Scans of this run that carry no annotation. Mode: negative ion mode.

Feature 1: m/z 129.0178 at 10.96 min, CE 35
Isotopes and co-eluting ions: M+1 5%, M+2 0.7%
strong (>30%): 85.0280
medium (5-30%): 129.0178

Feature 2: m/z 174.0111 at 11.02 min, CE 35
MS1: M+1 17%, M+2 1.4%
strong (>30%): 85.0280 86.0313
medium (5-30%): 111.0073 112.0106 130.0211
weak (<5%): 87.0321 129.0177 131.0812

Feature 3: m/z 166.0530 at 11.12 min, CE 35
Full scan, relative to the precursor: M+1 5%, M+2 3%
strong (>30%): 79.9558 166.0529
medium (5-30%): 68.9943
weak (<5%): 80.9637

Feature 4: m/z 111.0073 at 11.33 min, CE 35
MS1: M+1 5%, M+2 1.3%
strong (>30%): 68.9942
medium (5-30%): 57.0331 66.0333 72.0077 85.0279
weak (<5%): 51.9817 69.0329 70.0281 71.0124 81.0872

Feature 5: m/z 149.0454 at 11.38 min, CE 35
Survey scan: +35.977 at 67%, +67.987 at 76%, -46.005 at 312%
strong (>30%): 149.0458
medium (5-30%): 53.8948 134.0220

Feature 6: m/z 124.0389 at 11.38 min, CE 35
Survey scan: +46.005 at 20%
strong (>30%): 69.0331 78.9576 97.0391
medium (5-30%): 59.9332 97.0283 100.0552

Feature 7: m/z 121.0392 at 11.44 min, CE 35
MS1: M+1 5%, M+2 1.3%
strong (>30%): 94.9915 121.0392
medium (5-30%): 65.0650 93.0331 94.0282

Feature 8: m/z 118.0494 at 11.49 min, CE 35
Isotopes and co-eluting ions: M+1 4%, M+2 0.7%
strong (>30%): 72.0076 74.0232 118.0495
medium (5-30%): 78.9575

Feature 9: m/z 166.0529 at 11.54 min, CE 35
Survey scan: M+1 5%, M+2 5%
strong (>30%): 79.9558 166.0529
medium (5-30%): 68.9942
weak (<5%): 80.9636

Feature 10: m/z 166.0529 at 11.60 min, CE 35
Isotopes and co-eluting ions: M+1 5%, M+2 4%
strong (>30%): 78.9575 81.9516 96.9680
medium (5-30%): 54.0535 68.9940 69.8987 100.0386 126.9878

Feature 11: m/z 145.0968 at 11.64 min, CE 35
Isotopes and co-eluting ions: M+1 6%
strong (>30%): 145.0967
weak (<5%): 97.0755 102.0545 128.0338

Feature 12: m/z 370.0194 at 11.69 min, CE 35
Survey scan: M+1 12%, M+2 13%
strong (>30%): 128.0338 143.0447
medium (5-30%): 74.0233 99.0549 160.0060 179.0449 210.0873 254.0772 272.0879 306.0758

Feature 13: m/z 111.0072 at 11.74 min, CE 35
strong (>30%): 68.9943
medium (5-30%): 57.0331 66.0336 69.0330 71.0124 85.0279 86.0232
weak (<5%): 65.0382 70.0284

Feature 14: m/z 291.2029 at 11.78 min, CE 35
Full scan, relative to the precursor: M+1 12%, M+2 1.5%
strong (>30%): 145.0967

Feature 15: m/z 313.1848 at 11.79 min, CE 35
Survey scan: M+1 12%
strong (>30%): 145.0968

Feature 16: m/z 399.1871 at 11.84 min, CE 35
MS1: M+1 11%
strong (>30%): 145.0968

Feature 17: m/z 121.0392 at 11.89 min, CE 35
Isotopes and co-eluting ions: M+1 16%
strong (>30%): 121.0397
medium (5-30%): 93.0336 94.0286 94.9919
weak (<5%): 57.9061

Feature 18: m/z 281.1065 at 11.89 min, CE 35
strong (>30%): 96.9681 129.0240 130.0317 145.0968 165.0768 217.1089
medium (5-30%): 74.9896 78.9576 137.0818 189.1137

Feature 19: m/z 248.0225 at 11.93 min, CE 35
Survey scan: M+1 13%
strong (>30%): 82.0647 126.0546
medium (5-30%): 100.0390
weak (<5%): 116.0527 160.0424 204.0327

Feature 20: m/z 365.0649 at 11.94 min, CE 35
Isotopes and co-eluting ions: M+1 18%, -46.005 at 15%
strong (>30%): 115.0022 128.0338 148.9900
medium (5-30%): 71.0124 86.0233 105.0000 120.0110 154.0607 171.0763
weak (<5%): 127.0861

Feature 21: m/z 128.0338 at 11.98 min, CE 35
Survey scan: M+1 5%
strong (>30%): 128.0338
weak (<5%): 58.9923 68.9943 82.0283 84.0440 85.0277 90.0035

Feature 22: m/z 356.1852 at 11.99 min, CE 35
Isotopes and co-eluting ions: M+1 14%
strong (>30%): 145.0968
medium (5-30%): 166.0529 196.0636

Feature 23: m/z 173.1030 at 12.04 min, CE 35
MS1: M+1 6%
strong (>30%): 131.0810
medium (5-30%): 173.1035
weak (<5%): 132.0847 156.0766

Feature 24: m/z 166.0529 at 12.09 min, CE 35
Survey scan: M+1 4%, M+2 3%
strong (>30%): 79.9558 166.0528
medium (5-30%): 68.9943
weak (<5%): 80.9637

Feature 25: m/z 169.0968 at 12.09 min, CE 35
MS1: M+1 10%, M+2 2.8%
strong (>30%): 169.0968
medium (5-30%): 71.0124
weak (<5%): 66.0334 68.0124 78.9573 82.0281 85.0937 96.9678 127.0503 140.0703

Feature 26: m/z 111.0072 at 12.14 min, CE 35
strong (>30%): 68.9943
medium (5-30%): 57.0331 85.0281 86.0233
weak (<5%): 66.0334 69.0334 71.0126

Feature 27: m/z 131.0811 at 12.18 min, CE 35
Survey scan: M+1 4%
strong (>30%): 131.0811
weak (<5%): 83.0600 85.0756 88.0390 114.0179 115.0022

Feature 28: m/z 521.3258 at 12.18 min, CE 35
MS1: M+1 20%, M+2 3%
strong (>30%): 173.1029
medium (5-30%): 131.0810

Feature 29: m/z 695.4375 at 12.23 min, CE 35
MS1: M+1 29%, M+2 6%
strong (>30%): 173.1029
medium (5-30%): 131.0810

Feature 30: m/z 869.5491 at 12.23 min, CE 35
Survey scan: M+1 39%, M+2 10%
strong (>30%): 173.1029
medium (5-30%): 131.0809

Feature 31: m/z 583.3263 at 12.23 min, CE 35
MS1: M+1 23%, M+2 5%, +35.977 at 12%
strong (>30%): 173.1030
medium (5-30%): 131.0810

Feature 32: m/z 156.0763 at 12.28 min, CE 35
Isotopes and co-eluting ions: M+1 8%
strong (>30%): 114.0546 156.0766
medium (5-30%): 112.0864
weak (<5%): 110.0709

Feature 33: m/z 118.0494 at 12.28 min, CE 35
strong (>30%): 72.0076 74.0232 118.0495

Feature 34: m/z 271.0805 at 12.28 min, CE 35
strong (>30%): 96.9681
medium (5-30%): 78.9575

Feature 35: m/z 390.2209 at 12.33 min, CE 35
strong (>30%): 131.0811 173.1030
weak (<5%): 156.0767

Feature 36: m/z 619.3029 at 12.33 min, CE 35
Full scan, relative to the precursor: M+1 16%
strong (>30%): 96.9681
weak (<5%): 78.9576 173.1030 271.0807

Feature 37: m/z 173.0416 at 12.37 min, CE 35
strong (>30%): 131.0810
weak (<5%): 156.0764

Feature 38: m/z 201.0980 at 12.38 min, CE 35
strong (>30%): 69.0079 131.0810 156.0765
medium (5-30%): 114.0546 159.0763 184.0714
weak (<5%): 140.0814 173.1031 201.0973

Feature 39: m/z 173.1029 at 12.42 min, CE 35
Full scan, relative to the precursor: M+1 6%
strong (>30%): 131.0811
medium (5-30%): 173.1032
weak (<5%): 156.0767

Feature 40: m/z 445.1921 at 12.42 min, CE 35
strong (>30%): 96.9681
medium (5-30%): 78.9575

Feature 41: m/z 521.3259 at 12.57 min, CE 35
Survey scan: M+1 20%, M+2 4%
strong (>30%): 173.1030
medium (5-30%): 131.0811

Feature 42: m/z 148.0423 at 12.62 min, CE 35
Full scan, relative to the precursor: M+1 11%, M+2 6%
strong (>30%): 63.0093 72.2598 91.2663 110.3995 140.5416

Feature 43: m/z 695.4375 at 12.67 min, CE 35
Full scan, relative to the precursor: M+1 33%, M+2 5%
strong (>30%): 173.1030
medium (5-30%): 131.0810

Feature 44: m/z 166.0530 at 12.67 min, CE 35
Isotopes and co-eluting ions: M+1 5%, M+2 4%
strong (>30%): 79.9558 166.0530
medium (5-30%): 68.9943
weak (<5%): 80.9637

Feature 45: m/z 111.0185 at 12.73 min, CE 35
strong (>30%): 78.9576 111.0186
medium (5-30%): 61.0659 67.0173 68.9940 80.9635 83.0129 87.0113

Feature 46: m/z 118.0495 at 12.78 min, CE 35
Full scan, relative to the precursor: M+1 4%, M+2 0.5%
strong (>30%): 72.0076 74.0233 118.0495
medium (5-30%): 78.9576 100.9244
weak (<5%): 72.0440

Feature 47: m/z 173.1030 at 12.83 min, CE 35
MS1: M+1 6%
strong (>30%): 131.0811
weak (<5%): 132.0851 156.0765 173.1030

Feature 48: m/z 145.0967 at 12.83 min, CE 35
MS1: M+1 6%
strong (>30%): 145.0967
medium (5-30%): 102.0545
weak (<5%): 97.0754 101.0704 128.0339

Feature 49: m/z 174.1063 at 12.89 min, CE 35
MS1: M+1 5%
strong (>30%): 131.0811 132.0849
medium (5-30%): 174.1071
weak (<5%): 78.9575 133.0856 157.0808

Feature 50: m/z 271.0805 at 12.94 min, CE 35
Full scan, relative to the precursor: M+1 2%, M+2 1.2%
strong (>30%): 96.9681
medium (5-30%): 78.9575

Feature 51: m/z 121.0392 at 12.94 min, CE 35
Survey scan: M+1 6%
strong (>30%): 94.0282 94.9916 121.0390
medium (5-30%): 51.0603 52.0044 52.0071 54.9413 93.0332 99.9033

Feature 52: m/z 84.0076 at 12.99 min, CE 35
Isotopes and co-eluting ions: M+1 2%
strong (>30%): 52.6358 53.1358 53.7409 56.9403 62.4950 65.2812 73.6643 80.1746 84.0079

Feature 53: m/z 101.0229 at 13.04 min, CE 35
strong (>30%): 56.9944 60.9917
medium (5-30%): 57.0331 71.0124 73.0281 101.0230
weak (<5%): 59.0125 99.0414

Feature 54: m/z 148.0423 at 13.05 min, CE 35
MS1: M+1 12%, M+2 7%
strong (>30%): 71.0847 74.9404 81.1137 133.0141

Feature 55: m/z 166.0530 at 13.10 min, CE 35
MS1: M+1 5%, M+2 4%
strong (>30%): 79.9558 166.0529
medium (5-30%): 68.9943
weak (<5%): 80.9637 122.9647

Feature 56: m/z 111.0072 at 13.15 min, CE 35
strong (>30%): 68.9943
medium (5-30%): 57.0332 79.9559 85.0277
weak (<5%): 66.0334 69.0332 83.9831 86.0231

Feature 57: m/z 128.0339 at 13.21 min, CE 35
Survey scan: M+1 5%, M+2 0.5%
strong (>30%): 128.0338
weak (<5%): 58.9924 68.9943 82.0283 84.0440 85.0279

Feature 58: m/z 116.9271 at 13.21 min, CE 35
strong (>30%): 116.9270
medium (5-30%): 73.0280 99.9243
weak (<5%): 60.9918 71.0125 72.0076 72.9682 74.0233 99.0072 100.9243

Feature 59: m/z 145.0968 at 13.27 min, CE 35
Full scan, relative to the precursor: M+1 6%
strong (>30%): 145.0968
medium (5-30%): 102.0545 128.0338
weak (<5%): 56.9943 74.0231 84.0439 101.0704 127.0495

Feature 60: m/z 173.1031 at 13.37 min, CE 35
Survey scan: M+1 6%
strong (>30%): 131.0811
medium (5-30%): 173.1033
weak (<5%): 132.0848

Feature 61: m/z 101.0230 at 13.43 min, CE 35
strong (>30%): 56.9944 60.9917
medium (5-30%): 57.0331 59.0123 71.0124 73.0279 101.0229
weak (<5%): 99.0413

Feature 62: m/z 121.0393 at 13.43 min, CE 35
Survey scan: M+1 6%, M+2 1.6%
strong (>30%): 94.9916 121.0393
medium (5-30%): 58.9707 60.9693 64.0427 65.9975 79.9558 93.0334 94.0282

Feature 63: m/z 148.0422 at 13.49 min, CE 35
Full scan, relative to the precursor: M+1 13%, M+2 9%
strong (>30%): 52.2171 54.6993 57.1507 74.8778 127.7473 128.2992 135.9191 137.3451

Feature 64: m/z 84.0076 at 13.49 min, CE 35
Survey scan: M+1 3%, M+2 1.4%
strong (>30%): 52.4625 58.2048 68.1368

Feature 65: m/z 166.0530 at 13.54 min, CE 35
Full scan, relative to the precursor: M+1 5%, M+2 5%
strong (>30%): 79.9558 166.0529
weak (<5%): 68.9943 80.9637 122.9648

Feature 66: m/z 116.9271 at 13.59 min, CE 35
strong (>30%): 116.9271
medium (5-30%): 73.0280 99.9243
weak (<5%): 60.9916 71.0124 72.0076 74.0232 99.0070 100.9243

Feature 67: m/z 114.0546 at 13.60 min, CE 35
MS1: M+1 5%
strong (>30%): 114.0546
medium (5-30%): 71.0123
weak (<5%): 58.0283 59.0121 66.0334 68.9943 71.0487 86.0233 97.9297

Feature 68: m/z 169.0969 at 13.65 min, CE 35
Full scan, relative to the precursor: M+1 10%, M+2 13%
strong (>30%): 169.0968
medium (5-30%): 71.0125
weak (<5%): 77.9391

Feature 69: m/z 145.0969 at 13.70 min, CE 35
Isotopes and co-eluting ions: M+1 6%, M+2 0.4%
strong (>30%): 145.0968
medium (5-30%): 102.0546 128.0339
weak (<5%): 56.9943 74.0232 84.0438 101.0707 127.0498

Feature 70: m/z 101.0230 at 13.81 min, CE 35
strong (>30%): 56.9944 60.9917
medium (5-30%): 57.0331 71.0123 73.0279 101.0229
weak (<5%): 59.0125 99.0412

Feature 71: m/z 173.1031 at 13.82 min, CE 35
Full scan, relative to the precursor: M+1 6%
strong (>30%): 131.0811
medium (5-30%): 173.1035
weak (<5%): 156.0764

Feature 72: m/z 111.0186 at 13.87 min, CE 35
strong (>30%): 78.9575 80.9635 111.0186
medium (5-30%): 108.0013

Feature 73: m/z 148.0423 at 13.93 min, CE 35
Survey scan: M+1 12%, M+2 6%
strong (>30%): 50.8591 55.4345 56.3677 56.7217 57.4990 69.3342 85.8165 91.2661 112.1451

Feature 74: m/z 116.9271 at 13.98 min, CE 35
strong (>30%): 116.9270
medium (5-30%): 73.0280 99.9242
weak (<5%): 60.9917 72.0076 72.9682 74.0232 99.0073 100.9246

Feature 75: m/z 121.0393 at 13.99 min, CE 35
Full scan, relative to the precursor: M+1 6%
strong (>30%): 94.9916 121.0391
medium (5-30%): 74.9246 79.9559 93.0332 94.0281

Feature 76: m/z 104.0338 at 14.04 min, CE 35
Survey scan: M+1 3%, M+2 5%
strong (>30%): 60.0077 72.0076 74.0233 104.0338
medium (5-30%): 61.0087

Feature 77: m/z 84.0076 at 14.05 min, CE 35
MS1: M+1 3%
strong (>30%): 64.0740 66.2166 73.9082

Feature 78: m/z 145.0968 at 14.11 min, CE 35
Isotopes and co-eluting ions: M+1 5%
strong (>30%): 145.0968
medium (5-30%): 102.0545 128.0338
weak (<5%): 56.9943 74.0232 78.9576 84.0440 101.0594 101.0705 127.0497

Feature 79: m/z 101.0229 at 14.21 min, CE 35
strong (>30%): 56.9944 60.9917
medium (5-30%): 57.0333 71.0125 73.0280 101.0229
weak (<5%): 99.0410

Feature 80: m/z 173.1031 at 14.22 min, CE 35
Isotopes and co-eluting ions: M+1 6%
strong (>30%): 131.0811
medium (5-30%): 173.1036
weak (<5%): 154.9586 156.0767

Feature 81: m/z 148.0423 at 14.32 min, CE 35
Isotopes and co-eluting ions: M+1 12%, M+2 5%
strong (>30%): 56.8690 60.5827 67.6948

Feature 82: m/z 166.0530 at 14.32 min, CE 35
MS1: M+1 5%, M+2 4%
strong (>30%): 79.9558 166.0529
weak (<5%): 68.9943 80.9636

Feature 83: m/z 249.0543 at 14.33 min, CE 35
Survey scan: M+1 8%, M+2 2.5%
strong (>30%): 128.0338 171.0761
medium (5-30%): 84.0440 86.0232 93.0331 120.0111 127.0500 127.0863 137.0228 153.0658

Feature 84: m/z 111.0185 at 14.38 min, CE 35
strong (>30%): 78.9576 80.9636 111.0185
medium (5-30%): 57.0389 67.0286 94.1185

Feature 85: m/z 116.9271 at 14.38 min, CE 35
strong (>30%): 116.9270
medium (5-30%): 73.0280 99.9242
weak (<5%): 60.9916 72.0077 72.9682 74.0232 99.0071 100.9242

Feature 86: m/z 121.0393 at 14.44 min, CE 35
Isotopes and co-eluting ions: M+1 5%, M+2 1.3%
strong (>30%): 94.9916 121.0391
medium (5-30%): 79.9556 93.0330 94.0285 106.0472 119.0536
weak (<5%): 58.0741

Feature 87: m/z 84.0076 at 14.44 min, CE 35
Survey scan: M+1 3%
strong (>30%): 51.4859 59.0148 62.0924

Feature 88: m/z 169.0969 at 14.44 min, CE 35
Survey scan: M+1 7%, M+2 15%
strong (>30%): 169.0969
medium (5-30%): 71.0125 94.9171 100.1138 125.0953
weak (<5%): 53.0845 74.0027 78.9580

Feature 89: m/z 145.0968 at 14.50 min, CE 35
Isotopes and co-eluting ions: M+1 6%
strong (>30%): 145.0968
medium (5-30%): 102.0545 128.0338
weak (<5%): 56.9943 74.0232 84.0438 101.0592 101.0704 109.0391 127.0495

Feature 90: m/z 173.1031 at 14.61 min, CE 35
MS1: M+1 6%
strong (>30%): 131.0811
medium (5-30%): 154.9459 154.9585 173.1032
weak (<5%): 132.0849 156.0763

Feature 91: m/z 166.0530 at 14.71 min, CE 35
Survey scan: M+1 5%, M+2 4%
strong (>30%): 79.9558 166.0530
medium (5-30%): 68.9943
weak (<5%): 80.9637 122.9661 140.9765

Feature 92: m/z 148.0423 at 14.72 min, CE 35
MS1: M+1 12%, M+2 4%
strong (>30%): 54.3069 55.7504 74.3990 76.0702 90.9131 91.2662 94.0284 101.2357

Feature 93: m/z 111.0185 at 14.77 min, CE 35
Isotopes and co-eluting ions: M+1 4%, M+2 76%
strong (>30%): 78.9574 80.9637 111.0186
medium (5-30%): 67.0283

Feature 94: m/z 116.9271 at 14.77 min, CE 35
strong (>30%): 116.9270
medium (5-30%): 73.0280 99.9243
weak (<5%): 60.9916 72.0076 72.9683 74.0232 99.0071 100.9245

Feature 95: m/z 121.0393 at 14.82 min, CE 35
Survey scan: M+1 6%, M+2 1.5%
strong (>30%): 94.9916 121.0391
medium (5-30%): 65.9601 79.9559 93.0330 94.0284 110.0945
weak (<5%): 61.0768

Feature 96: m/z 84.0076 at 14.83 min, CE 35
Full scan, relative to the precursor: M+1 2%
strong (>30%): 56.4568 58.5155 59.8025 65.5468 84.0076

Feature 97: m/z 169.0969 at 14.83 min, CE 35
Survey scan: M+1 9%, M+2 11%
strong (>30%): 169.0968
medium (5-30%): 71.0124 125.0958 160.0135 167.1578

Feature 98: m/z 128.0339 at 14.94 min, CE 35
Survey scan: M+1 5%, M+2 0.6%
strong (>30%): 128.0338
weak (<5%): 58.9924 68.9943 82.0283 84.0440 85.0281

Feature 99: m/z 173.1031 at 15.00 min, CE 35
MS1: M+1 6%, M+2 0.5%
strong (>30%): 131.0811
medium (5-30%): 154.9460 154.9585 173.1036
weak (<5%): 132.0848 156.0766

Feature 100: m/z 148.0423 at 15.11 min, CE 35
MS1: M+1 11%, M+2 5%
strong (>30%): 65.1692 77.2513 79.4590 111.2850 115.6645 118.6539 119.5331 133.8747

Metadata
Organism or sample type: Saccharomyces cerevisiae
Instrument: Thermo Q Exactive Orbitrap
Preparation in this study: Cells washed with ammonium acetate, extracted in 80% methanol at -80C, dried and reconstituted in 50% acetonitrile; HILIC (ZIC-pHILIC, pH 9.7) on Vanquish UHPLC with Q Exactive, polarity switching, full scan 70-1000.
Extract: 80% methanol
Genotype: wild type
Material: yeast cells
Medium: yeast Synthetic Complete Medium
Data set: A pathogenic role for histone H3 copper reductase activity in a yeast model of Friedreich’s Ataxia
Accession: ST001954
